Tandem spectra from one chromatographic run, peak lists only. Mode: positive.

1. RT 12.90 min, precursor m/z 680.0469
89.0602=5 614.2017=4 638.4019=3 658.8817=3 659.0210=3 659.4088=3 660.0562=3 665.3557=7 666.0645=3 673.7054=3
674.7369=3 675.3918=5 675.5348=5 675.9901=3 676.3759=5 677.9410=5 678.2457=5 680.0453=100

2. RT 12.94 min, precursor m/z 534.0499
67.0159=7 87.0432=4 89.0597=11 133.0860=14 167.0920=3 177.1111=6 188.1029=7 221.1174=4 221.1327=3 237.8766=4
479.5061=4 481.2558=3 489.0135=4 500.7800=4 501.0217=4 522.7860=4 523.0391=3 534.0514=100

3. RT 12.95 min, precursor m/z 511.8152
133.0876=3 146.0926=3 177.1094=3 221.1369=4 243.1527=4 265.1676=4 287.1767=2 294.8464=2 309.1898=5 331.2037=3
353.8815=2 375.2366=2 397.2411=3 419.2589=2 455.9540=2 495.5305=2 505.6005=2 511.8123=100

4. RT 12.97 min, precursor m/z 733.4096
236.1297=2 285.1917=1 471.7884=1 574.7758=1 620.2963=1 628.2106=1 637.6787=1 692.5458=2 701.5298=2 717.7061=1
718.3961=2 719.0116=1 719.0706=1 723.9485=2 726.3951=2 727.0870=1 727.7941=2 733.4125=100

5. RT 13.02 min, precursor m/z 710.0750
166.0903=4 594.3720=2 644.6935=4 666.4667=2 674.6704=5 688.4835=1 694.7112=2 695.0524=5 695.3806=3 703.7176=2
704.4473=2 705.2108=5 705.3027=2 706.5297=1 707.3885=5 707.9767=5 708.0920=4 710.0753=100

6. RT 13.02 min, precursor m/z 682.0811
168.8383=2 177.1123=1 239.1314=1 243.1528=2 419.7618=2 442.2673=2 602.5973=4 626.3394=2 637.0483=1 657.2928=5
671.6873=2 673.8949=1 675.6385=5 678.4926=5 678.6025=2 678.8764=6 678.9570=3 682.0809=100

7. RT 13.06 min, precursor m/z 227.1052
84.9612=51 136.9324=18 144.9575=12 163.9121=19 227.1056=100

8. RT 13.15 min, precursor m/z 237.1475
71.0489=50 84.9597=37 164.9786=24 168.0184=14 168.9921=47 172.9398=12 179.1056=32 186.9807=45 190.9444=51 191.1597=16
192.9398=48 200.9626=57 208.9237=20 218.9349=96 218.9988=68 219.1253=12 219.1568=29 237.1467=100

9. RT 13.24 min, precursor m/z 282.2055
88.9777=4 159.9342=7 205.0682=2 208.1012=6 214.0885=2 238.1075=2 250.1797=100 251.0453=3 264.1226=10 282.2046=14

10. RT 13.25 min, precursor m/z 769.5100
73.0275=5 266.1730=7 351.1893=6 525.3182=4 526.3262=12 594.0809=10 705.7650=5 732.8534=5 735.8307=11 758.5664=7
760.3777=5 760.9874=10 763.9664=10 764.5632=11 765.4763=11 765.6398=12 767.4453=11 769.5103=100

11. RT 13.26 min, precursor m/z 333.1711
88.1137=12 113.0041=17 123.0835=23 165.1355=15 196.8961=10 207.0677=14 211.1463=22 222.8568=14 250.9447=10 255.9193=10
269.1680=23 273.9324=10 277.1053=14 282.8650=10 282.9368=13 287.9099=10 315.1593=46 333.1685=100

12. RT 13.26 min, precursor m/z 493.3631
74.0296=3 250.1783=41 251.1790=3 266.1264=2 266.1734=100 267.1755=2 359.1819=2 406.7924=2 478.0517=4

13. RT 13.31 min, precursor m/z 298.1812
64.0974=2 76.0234=26 93.0697=3 105.0689=8 153.1098=39 163.1473=6 208.0666=6 225.8800=14 234.9874=4 241.1280=13
252.1641=100 266.1629=67

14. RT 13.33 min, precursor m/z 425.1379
59.0488=17 70.9774=5 98.9729=9 117.0933=3 123.0786=9 124.9912=13 251.1676=6 269.1461=6 272.1596=4 305.0714=18
306.0976=3 309.1734=3 318.2507=3 346.9790=7 362.9967=2 379.1759=2 393.2532=3 425.1398=100

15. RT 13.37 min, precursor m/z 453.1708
151.0152=8 151.0843=4 195.0415=2 272.8759=2 281.1000=5 307.1552=3 315.1044=15 326.2824=3 333.1125=8 340.7657=5
367.1279=3 369.0744=3 405.1932=2 409.1694=2 435.1607=100 453.1726=54

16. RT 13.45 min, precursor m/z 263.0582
80.9451=25 91.0528=22 93.0653=10 136.9300=67 156.8890=100 162.0341=44 167.0902=11 189.9515=73 192.1456=10 198.9368=28
212.9407=10 214.0309=42 223.9641=8 226.8930=30 230.9748=35 231.0227=33 247.0203=38 263.0576=41

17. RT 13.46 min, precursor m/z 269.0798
72.0427=84 81.0314=92 93.0666=100 110.0647=72 163.0851=56 177.0203=53 181.0911=45 193.1357=75 204.9310=44 214.9329=98
217.9797=62 218.9381=90 223.1474=83 232.9479=57 237.1314=51 250.9405=60 251.2350=70 269.0775=100

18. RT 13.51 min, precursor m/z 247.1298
82.9425=26 84.9601=58 113.0287=27 123.0398=11 136.9280=22 140.9160=100 155.0006=21 155.0821=9 163.1136=31 170.9263=34
173.0505=16 182.9647=18 183.9591=8 189.0532=25 196.9250=10 196.9891=24 201.0819=13 211.0036=22

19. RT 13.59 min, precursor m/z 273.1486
56.0489=9 95.0180=5 111.0828=5 121.0842=3 151.9218=14 166.8921=3 182.1583=3 185.1138=6 195.0140=9 208.9886=4
209.2119=8 210.9867=6 211.1251=6 215.2697=3 223.0383=10 223.8858=5 241.0282=7 273.1460=100

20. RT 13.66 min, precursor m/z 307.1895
57.0349=6 60.0781=3 160.9883=3 191.9761=11 201.0860=5 211.0737=3 211.1212=3 224.8976=2 228.9277=4 243.9761=3
256.9493=3 261.1829=5 264.8808=6 271.1272=4 275.1270=4 289.0137=2 295.1947=4 307.1890=100

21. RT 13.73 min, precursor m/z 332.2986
57.0694=4 71.0871=10 113.0764=3 114.0731=8 125.0103=5 140.1418=3 141.1434=5 192.9834=3 256.9991=4 274.2774=10
282.2616=100 300.2630=3 300.9779=4 332.2990=94

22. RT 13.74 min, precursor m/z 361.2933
281.2662=3 297.0024=1 300.2729=2 301.9701=1 329.0938=2 330.0337=1 343.2319=2 344.9655=1 361.2942=100

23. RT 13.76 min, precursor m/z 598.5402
57.0706=3 297.2661=2 325.2910=4 388.2910=2 422.2485=1 469.3539=3 472.1434=1 485.8251=1 488.3212=2 531.8989=1
550.2203=2 567.0081=1 567.0278=1 574.1532=2 580.5313=2 583.7040=1 590.8676=2 598.5436=100

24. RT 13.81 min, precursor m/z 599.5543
59.0482=4 80.0526=4 133.0816=6 134.0896=3 236.1533=3 275.1376=5 281.2636=3 282.2622=100 283.2639=6 300.2935=25
305.9747=3 325.2911=5 326.2892=26 327.2852=6 463.1141=3 486.1741=3 503.7265=6 599.5532=67

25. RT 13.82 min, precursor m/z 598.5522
133.0874=11 147.1016=9 173.0961=2 351.3876=2 409.2449=11 430.3705=2 465.0958=2 501.4937=3 537.2975=3 558.3475=4
565.4521=15 566.9203=3 578.5132=2 580.5336=8 582.6580=2 588.8001=3 597.0458=2 598.5577=100

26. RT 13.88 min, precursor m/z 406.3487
83.0862=2 127.0763=2 132.1038=6 164.1075=3 255.2070=1 256.2635=10 270.0193=1 282.2607=2 300.2896=39 301.2761=2
301.2979=2 311.9804=2 326.2887=2 344.3087=16 362.3251=5 388.3186=6 389.1882=2 406.3495=100

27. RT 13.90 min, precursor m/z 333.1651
57.0711=11 62.9823=15 184.0699=9 221.0138=13 250.9591=9 255.1057=15 255.9834=17 259.0667=9 259.0947=10 269.1020=15
271.1385=72 273.1102=10 277.0752=22 279.2299=13 281.0480=11 287.0150=15 301.1787=9 333.1677=100

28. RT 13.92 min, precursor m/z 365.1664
89.0783=8 136.9907=9 161.1328=7 255.1030=16 257.2675=16 259.0665=8 271.1394=100 273.1178=9 277.0771=30 283.1586=8
289.1504=12 300.9085=8 303.1630=15 315.1243=8 319.0871=11 332.9567=11 333.1436=66 333.1978=20

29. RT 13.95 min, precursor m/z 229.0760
57.0691=100 62.0620=43 71.0871=24 84.9570=6 99.0766=3 134.0944=5 136.9337=16 146.9294=11 146.9583=4 161.1294=3
164.9467=3 178.9520=6 183.0696=24 200.9151=9 212.0608=6 212.2399=21

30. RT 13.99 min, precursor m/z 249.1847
57.0690=5 95.0503=9 109.0982=12 127.9560=5 139.0408=13 142.9112=14 167.1401=4 171.0164=12 171.0593=6 172.9169=4
186.9239=2 186.9684=6 193.1221=2 198.9146=2 198.9386=13 199.0713=2 216.9395=9 249.1840=100

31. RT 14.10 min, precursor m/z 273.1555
57.0699=6 71.0848=3 84.9557=3 85.0128=7 97.0129=10 106.0837=3 115.0243=22 117.0401=6 133.0347=5 143.0171=6
161.0303=100 162.0312=6 183.0674=6 208.9291=4 216.9002=4 227.1451=3 237.1164=4 273.1544=10

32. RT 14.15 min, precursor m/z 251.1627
55.0559=24 109.1006=26 109.1268=2 109.1441=2 152.8335=2 173.0065=31 173.0471=2 193.0008=41 205.0487=12 215.8612=11
216.0430=15 227.0776=17 227.1144=2 232.9552=12 251.1628=100

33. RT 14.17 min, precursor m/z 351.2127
101.0616=5 103.0713=5 123.0753=6 143.0889=5 148.0648=14 179.1413=7 181.0157=4 186.9249=5 196.1001=5 214.9136=6
225.8818=5 249.1823=11 262.1448=6 269.1393=5 287.0105=8 304.9163=6 333.2051=12 351.2156=100

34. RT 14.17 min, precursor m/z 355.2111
59.0483=4 89.0586=5 107.0699=5 124.0708=4 149.0599=4 167.0141=3 178.9976=5 253.1392=4 259.1003=3 274.1869=4
279.1510=3 310.1649=5 317.1147=3 323.1844=100 337.1399=3 337.2038=15 353.2616=3 355.2059=3

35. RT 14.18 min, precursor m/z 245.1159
55.0525=58 69.0676=16 70.9787=36 78.9637=9 84.9611=85 93.0666=53 134.1035=44 178.9385=10 183.0148=34 194.9506=14
196.9522=15 199.8933=20 212.9869=23 225.0817=15 226.9052=26 227.0364=21 228.0771=42 245.1147=100

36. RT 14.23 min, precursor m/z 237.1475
84.9576=68 95.0876=14 105.0317=19 109.0982=24 133.0621=22 138.0935=100 138.1484=6 146.9311=21 149.0123=12 156.9791=11
170.9362=40 172.9991=9 176.8764=20 192.9385=39 193.0476=17 207.0689=12 218.9311=18 219.1365=11

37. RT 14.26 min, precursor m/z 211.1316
56.9640=92 56.9916=3 68.9840=71 69.0698=71 81.0538=40 97.0634=35 105.0333=39 129.0632=58 138.1268=13 147.8359=3
155.0823=64 163.0283=28 174.9518=46 178.9556=100 178.9829=14 192.9364=73 192.9993=3

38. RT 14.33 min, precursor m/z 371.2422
93.0692=10 148.9562=13 152.8899=8 175.0988=9 203.1085=8 246.1583=9 265.0542=10 266.2408=10 275.1861=12 280.9079=14
293.0843=10 306.9073=8 307.1914=82 307.2516=9 308.1960=9 317.2023=9 339.2150=100 371.2411=78

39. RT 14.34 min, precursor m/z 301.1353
69.0707=7 71.0838=7 84.9594=18 102.9712=10 114.0626=8 123.0831=9 127.0073=100 145.0165=9 173.0135=8 192.8444=6
201.1285=9 213.0805=12 219.0033=9 237.0792=6 241.1190=8 255.1276=22 272.8577=7 301.1386=11

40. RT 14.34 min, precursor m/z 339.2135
190.1183=1 207.0137=3 274.9632=2 281.2060=2 302.8818=1 304.8818=4 306.8819=1 307.0833=12 307.1423=1 307.1867=4
307.2110=1 307.9161=1 314.8854=3 320.9554=3 321.0995=2 321.2206=2 322.9688=3 339.2164=100

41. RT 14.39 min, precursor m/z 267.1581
79.0127=20 95.0880=51 95.1130=4 119.0871=28 137.0676=4 188.9309=4 193.1056=8 202.9156=37 222.1850=23 249.1366=34
249.1691=3 250.1767=17 252.2302=3 267.1545=100

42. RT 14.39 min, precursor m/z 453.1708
59.0465=6 69.0678=5 73.0287=6 85.0622=4 85.1191=3 89.0611=16 131.1059=5 149.0246=4 242.2811=10 277.1534=5
295.1024=4 295.1503=4 316.9524=3 380.1061=7 396.1173=4 397.1671=8 408.2276=4 453.1696=100

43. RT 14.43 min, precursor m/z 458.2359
67.0171=3 69.0329=3 87.0231=5 87.0453=5 91.0532=3 99.0253=4 119.0861=100 120.0884=8 131.0299=2 135.0823=13
147.1033=2 161.0948=2 307.1386=3 323.1282=2 326.0933=2 373.0441=2 441.2116=11

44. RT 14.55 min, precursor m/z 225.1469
56.0471=57 57.0706=23 69.0717=84 84.9603=16 97.0683=11 109.0259=21 109.1001=37 110.0932=13 148.9470=53 149.1298=46
154.9256=100 155.0648=39 174.9623=54 192.9424=40 192.9729=39 195.0723=67 207.0904=20 209.0306=50

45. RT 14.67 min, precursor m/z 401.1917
61.0390=5 81.0186=83 94.0254=6 95.0354=5 108.0437=11 121.0622=4 122.0540=4 164.1007=8 192.1379=6 204.0147=10
221.1772=100 236.1625=19 285.1381=22 322.2135=4 323.2158=4 337.1821=4 357.1839=8 401.1905=22

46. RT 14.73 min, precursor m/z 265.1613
93.0654=24 119.0178=29 129.0746=30 137.0275=48 137.0558=5 144.9677=49 144.9908=5 170.1946=15 177.0691=16 194.9812=100
200.9389=87 205.0737=9 210.0298=23 228.9632=33 233.1661=38

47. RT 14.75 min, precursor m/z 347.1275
82.0691=90 121.0972=38 127.1129=34 140.0134=100 150.1318=93 152.0298=92 165.0922=37 181.0541=54 187.0695=32 201.1112=30
204.8878=22 216.1119=38 228.9171=25 250.8203=37 267.1961=36 291.1160=74 316.1884=40 347.1243=68

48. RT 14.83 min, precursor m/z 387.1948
57.0714=7 63.0244=4 71.0490=8 83.0488=10 86.0953=11 87.0975=6 135.0809=5 160.9755=5 162.9442=4 175.0155=41
191.1434=25 192.1460=14 197.0823=11 231.0765=14 275.0694=20 295.1953=73 296.1965=7 331.1328=100

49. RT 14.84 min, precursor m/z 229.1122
55.0527=11 57.0708=5 69.0687=7 69.9846=15 83.0483=10 84.9596=9 96.0903=14 97.0295=11 98.1016=6 99.0040=12
109.1000=6 110.0686=10 110.1043=4 124.0833=7 148.1168=4 192.9462=5 197.0837=100 215.0922=7

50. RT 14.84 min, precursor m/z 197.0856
54.9858=16 56.9627=9 69.0006=10 80.9473=5 83.0138=4 95.0176=16 107.0175=9 121.0337=7 121.1040=6 125.0643=7
134.9385=3 134.9646=2 135.0507=10 151.0776=10 153.0257=5 153.0689=4 164.9775=4 197.0858=100

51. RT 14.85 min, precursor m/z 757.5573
133.0855=3 146.9830=2 341.1173=1 574.4945=2 692.8150=1 698.4942=2 699.4911=1 711.5270=2 739.7393=2 742.4174=1
751.1820=1 754.5351=1 754.7079=1 757.5576=100

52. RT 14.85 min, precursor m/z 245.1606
57.0690=23 71.0834=3 86.9491=3 96.0906=20 98.0664=8 107.0824=6 108.0863=6 109.0992=15 121.1018=4 135.1191=5
136.1214=10 137.1191=7 150.1331=4 165.0359=11 181.1091=100 182.1082=6 195.0441=5 208.1700=5

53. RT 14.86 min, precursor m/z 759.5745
133.0819=2 184.0733=6 271.2146=2 391.3666=2 482.5132=2 495.2629=2 693.0820=2 730.0530=6 730.6488=6 730.9149=3
736.3326=2 737.1042=5 742.4745=3 743.4027=6 748.3438=6 756.3929=3 757.6730=6 759.5728=100

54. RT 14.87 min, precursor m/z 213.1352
57.0709=19 58.0727=21 107.0844=11 109.0863=31 111.1143=21 117.9906=19 137.1175=16 139.0369=16 162.9736=14 166.9693=14
179.0924=27 180.9736=7 180.9889=9 181.1088=100 183.0198=16 194.8846=10 197.0831=26 199.0588=20

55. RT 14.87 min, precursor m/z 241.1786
57.0388=8 93.0656=17 121.0975=100 123.1132=25 137.1281=23 143.0824=16 158.1146=42 158.1385=11 159.0773=95 159.1242=4
163.1494=14 190.9386=35 190.9737=70 199.1499=12 208.9755=60 209.1851=27 211.8922=18 241.1769=63

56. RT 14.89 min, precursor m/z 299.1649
83.0831=7 91.9789=12 95.0867=8 102.0649=12 106.9801=7 109.1029=9 137.0993=7 138.0428=4 165.1623=7 171.0076=5
204.1159=20 216.9601=6 254.1289=8 254.2078=4 267.1369=6 267.1934=8 281.2152=5 299.1644=100

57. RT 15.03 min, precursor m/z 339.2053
70.0620=4 85.0120=6 87.0289=10 97.0451=5 101.0088=6 109.1035=3 131.0191=100 149.1312=4 170.9955=7 191.1826=4
233.0782=6 251.0140=6 257.2716=4 259.1559=7 277.1626=6 288.9760=4 293.1764=4 322.2462=4

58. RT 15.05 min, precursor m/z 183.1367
77.0404=80 81.0689=100 82.0069=86 86.0930=62 91.0514=52 96.9794=85 106.9774=43 108.9623=52 109.0618=61 111.0460=39
117.0035=69 129.0676=26 132.9807=86 133.0262=87 136.9258=45 150.9697=79 161.0639=81 183.1362=48

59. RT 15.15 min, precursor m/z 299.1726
55.0526=5 92.0489=2 97.1014=3 155.1454=4 183.0936=38 211.0871=100 217.1150=2 253.1337=23 253.1955=4 268.2603=4

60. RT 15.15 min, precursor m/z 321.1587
85.0635=14 97.0976=63 111.0650=38 121.0862=100 141.1127=28 145.0991=65 151.1137=64 151.1277=27 151.1476=6 219.0336=37
242.9118=29 246.8698=50 247.1183=43 256.9099=19 258.9909=84 259.0354=5 261.1887=24

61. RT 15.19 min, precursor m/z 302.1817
57.0681=13 70.9807=3 71.0842=16 72.0862=22 83.0489=7 84.0873=14 116.0644=4 120.0672=8 183.0788=4 222.9412=8
240.1935=14 241.1734=6 256.2685=3 284.3018=13 302.1825=100

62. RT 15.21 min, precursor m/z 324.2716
208.1728=1 262.9161=1 264.2373=4 279.0867=1 291.9240=1 292.0053=1 293.0690=1 307.2487=42 307.9792=3 308.0573=1
308.2529=2 324.2741=100

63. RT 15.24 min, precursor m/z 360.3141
62.9819=57 72.0892=30 128.1117=57 133.0854=23 136.9326=14 163.0756=100 174.0642=23 191.1792=19 199.0570=21 204.1122=39
249.1448=25 283.0027=16 310.1774=38 324.1592=15 328.1901=23 329.2101=41 332.2170=22 332.2506=30

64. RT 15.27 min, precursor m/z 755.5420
177.1100=4 295.8699=3 394.2367=1 573.4757=1 574.1083=1 673.9663=1 695.4520=2 723.7881=2 724.0300=1 734.4310=2
736.1071=1 739.7783=2 743.5651=2 748.6926=2 750.6085=4 752.0209=2 755.5404=100

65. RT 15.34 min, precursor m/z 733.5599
58.0670=1 184.0748=11 677.3215=1 718.9709=4 726.7774=1 731.1520=4 731.2670=1 733.5593=100

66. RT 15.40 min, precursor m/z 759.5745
184.0755=11 185.0797=1 448.2457=2 657.9908=2 690.5248=4 713.1994=1 744.4011=2 751.3506=1 753.1120=1 753.4749=1
754.8856=1 757.6527=5 759.5740=100

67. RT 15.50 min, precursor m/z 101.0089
57.0180=4 68.9824=60 72.9844=3 84.9589=13 96.9896=6 101.0086=100

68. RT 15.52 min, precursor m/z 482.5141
57.0705=4 265.1627=3 289.3549=1 320.1901=1 444.5150=1 454.0677=1 466.2462=1 466.7535=2 482.5117=100

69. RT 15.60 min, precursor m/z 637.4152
89.0605=6 313.1841=2 331.7197=5 394.2467=3 403.2228=2 541.7425=2 593.5885=1 604.9454=2 613.3456=3 620.4302=1
624.7656=7 627.6110=1 633.1514=7 634.6434=1 635.5358=1 637.4116=100

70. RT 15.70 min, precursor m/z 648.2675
335.1262=56 336.1313=89 629.8768=4 639.8755=2 644.4052=3 645.8506=2 648.2674=100

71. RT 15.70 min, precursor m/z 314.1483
91.0547=23 92.0573=9 149.0231=17 150.0264=3 205.0849=18 205.9966=1 206.0575=1 206.0894=29 240.0781=1 297.1523=2
297.1697=1 314.1474=100

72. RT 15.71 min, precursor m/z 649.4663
335.1295=13 336.1285=12 337.1338=4 337.2394=1 381.8955=4 482.4982=1 496.2824=2 617.0574=1 617.3763=1 630.6445=2
635.3993=5 640.4739=2 641.1272=4 643.7089=2 644.1253=1 644.3907=3 645.8961=4 649.4684=100

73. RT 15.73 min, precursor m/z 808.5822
184.0751=2 195.1161=6 313.2758=1 543.3326=3 625.5284=1 637.3756=1 717.9694=1 755.5316=1 770.0239=1 776.3821=1
782.1287=6 793.7722=1 795.0063=1 801.0131=3 802.4831=2 802.8487=1 803.1863=5 808.5822=100

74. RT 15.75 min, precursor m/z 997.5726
335.1252=8 481.5024=1 539.0243=2 775.4563=1 913.9020=1 963.7420=11 969.6561=8 979.6468=1 979.8222=1 986.8118=11
987.4828=1 991.4342=12 991.5198=1 992.1404=2 996.0378=4 996.0643=2 997.5781=100

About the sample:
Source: Mus musculus
Mass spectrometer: 6545 Q-TOF LC/MS
Sample: material: bronchoalveolar lavage fluid; extract: chloroform-methanol-water (1:3:1); health: healthy; latitude and longitude as deposited: 40.00 N, 83.02 W; treatment: untreated
Data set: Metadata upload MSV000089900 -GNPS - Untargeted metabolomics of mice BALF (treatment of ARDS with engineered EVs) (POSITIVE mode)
